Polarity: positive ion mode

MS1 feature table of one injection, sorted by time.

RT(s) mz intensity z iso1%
389 419.099 5.2e1 - -
390 110.019 2.6e1 - -
390 186.962 5.1e1 - -
390 143.050 7.1e0 - -
391 159.967 9.6e0 - -
392 142.956 7.1e0 - -
393 114.970 1.4e1 - -
393 185.992 9.1e0 - -
394 110.018 2.6e1 - -
394 155.002 2.3e1 - -
394 111.988 2.2e1 - -
394 137.983 9.9e0 - -
396 100.009 8.8e0 - -
396 112.020 3.8e1 - -
396 236.940 1.1e1 - -
396 113.017 8.1e0 - -
397 114.977 1.2e1 - -
397 130.017 9.3e0 - -
398 567.320 2.0e1 - -
399 111.984 3.1e1 - -
399 112.955 1.3e1 - -
399 102.015 9.3e0 - -
399 100.509 1.8e1 - -
399 143.957 1.1e1 - -
400 184.982 1.2e1 - -
400 111.522 1.1e1 - -
401 112.959 1.7e1 - -
401 158.003 1.7e1 - -
403 115.965 2.3e1 - -
404 137.990 7.1e0 - -
405 115.969 1.8e1 - -
405 100.011 9.1e0 - -
406 185.990 8.1e0 - -
406 156.967 1.3e1 - -
406 117.940 1.2e1 - -
406 111.521 1.0e1 - -
406 142.960 9.1e0 - -
408 111.984 3.0e1 - -
409 169.979 1.9e1 - -
409 186.961 4.8e1 - -
410 156.975 1.9e1 - -
411 115.970 2.0e1 - -
411 102.091 1.8e1 - -
412 143.954 1.0e1 - -
413 110.018 2.4e1 - -
413 111.523 9.1e0 - -
414 137.988 7.9e0 - -
416 171.995 2.1e1 - -
417 184.989 1.0e1 - -
417 111.519 9.1e0 - -
417 112.518 8.1e0 - -
418 100.507 2.5e1 - -
419 285.183 2.1e1 - -
419 186.960 4.9e1 - -
419 236.936 7.1e0 - -
420 102.092 2.6e1 - -
420 100.511 2.2e1 - -
421 497.146 2.2e1 - -
422 145.928 1.3e1 - -
423 111.986 2.9e1 - -
423 110.020 2.9e1 - -
423 114.972 1.4e1 - -
423 142.964 1.4e1 - -
423 102.015 1.0e1 - -
425 182.981 2.1e1 - -
426 139.993 1.4e1 - -
426 185.988 1.2e1 - -
427 529.175 1.6e1 - -
427 130.014 9.1e0 - -
428 102.090 2.2e1 - -
429 213.151 5.0e1 - -
429 235.174 4.3e1 - -
429 594.296 2.3e1 - -
429 135.119 2.2e1 - -
429 386.156 1.9e1 - -
429 167.146 1.9e1 - -
429 117.960 9.1e0 - -
430 367.186 5.2e1 - -
430 307.089 5.1e1 - -
430 159.117 4.9e1 - -
430 267.073 4.5e1 - -
430 177.130 4.4e1 - -
430 346.259 3.6e1 - -
430 163.043 2.9e1 - -
430 133.102 2.4e1 - -
430 603.431 2.4e1 - -
430 107.085 1.7e1 - -
430 167.141 1.6e1 - -
430 764.275 1.4e1 - -
430 269.084 8.8e0 - -
430 151.115 8.1e0 - -
430 374.292 5.7e1 1 27
430 681.435 3.4e1 - -
430 362.141 2.2e1 - -
431 183.004 7.3e0 - -
432 557.166 3.1e1 - -
432 102.093 1.8e1 - -
432 115.968 1.7e1 - -
432 558.159 7.9e0 - -
433 186.960 4.2e1 - -
433 156.971 1.5e1 - -
437 186.958 5.1e1 - -
437 112.960 1.7e1 - -
437 182.980 2.5e1 - -
437 241.888 1.7e1 - -
438 236.944 9.1e0 - -
439 117.931 7.2e0 - -
439 112.017 3.8e1 - -
440 169.979 2.0e1 - -
440 171.993 1.6e1 - -
441 158.000 1.3e1 - -
441 182.988 2.0e1 - -
441 114.975 1.3e1 - -
442 159.967 1.8e1 - -
442 112.967 1.5e1 - -
442 138.981 8.1e0 - -
442 145.932 1.9e1 - -
442 114.969 1.1e1 - -
443 112.015 3.8e1 - -
443 100.512 1.7e1 - -
443 111.521 1.3e1 - -
443 110.017 2.6e1 - -
443 100.014 8.1e0 - -
443 149.947 7.7e0 - -
444 112.520 7.4e0 - -
446 155.000 3.1e1 - -
446 236.945 1.0e1 - -
447 115.967 1.9e1 - -
448 111.519 1.2e1 - -
448 117.934 1.0e1 - -
448 112.016 4.6e1 - -
448 113.019 9.6e0 - -
449 169.979 1.6e1 - -
449 114.972 1.0e1 - -
449 258.896 8.2e0 - -
450 159.971 1.9e1 - -
450 117.962 1.1e1 - -
450 112.518 8.1e0 - -
450 186.958 5.3e1 - -
450 182.974 1.6e1 - -
451 102.092 2.1e1 - -
451 147.120 4.8e1 - -
451 111.985 2.8e1 - -
451 100.508 1.9e1 - -
453 169.982 1.4e1 - -
453 171.997 1.6e1 - -
454 107.079 1.0e1 - -
455 167.140 2.2e1 - -
455 325.107 1.1e1 - -
455 159.117 5.0e1 - -
455 196.145 3.6e1 - -
455 133.103 3.2e1 - -
455 426.182 2.2e1 - -
455 596.297 2.2e1 - -
455 607.457 1.3e1 - -
455 780.315 1.3e1 - -
455 710.401 1.1e1 - -
456 376.314 4.5e1 - -
456 362.290 3.8e1 - -
456 135.117 3.5e1 - -
456 712.402 2.8e1 - -
456 171.104 2.5e1 - -
456 489.366 1.8e1 - -
456 384.169 1.7e1 - -
456 151.114 1.7e1 - -
456 167.145 2.0e1 - -
457 117.069 9.1e0 - -
457 257.230 1.6e1 - -
457 147.118 9.8e0 - -
457 123.119 9.1e0 - -
458 171.995 1.0e1 - -
458 186.958 4.9e1 - -
459 143.965 1.5e1 - -
459 241.897 1.2e1 - -
459 139.991 2.2e1 - -
459 100.509 1.6e1 - -
460 114.971 1.1e1 - -
461 111.518 1.2e1 - -
461 273.085 4.5e1 - -
461 475.228 1.4e1 - -
462 484.253 3.9e1 - -
462 137.134 3.6e1 - -
462 453.264 2.6e1 - -
462 237.147 2.3e1 - -
462 121.102 2.0e1 - -
462 201.013 1.3e1 - -
462 272.097 1.3e1 - -
462 120.088 7.6e0 - -
462 133.104 2.9e1 - -
462 105.073 2.3e1 - -
462 536.155 1.9e1 - -
462 107.088 1.2e1 - -
462 169.979 1.1e1 - -
462 137.098 1.0e1 - -
464 112.519 7.8e0 - -
465 130.970 5.1e1 - -
465 169.983 1.8e1 - -
465 112.963 1.4e1 - -
465 156.970 1.2e1 - -
465 156.963 1.4e1 - -
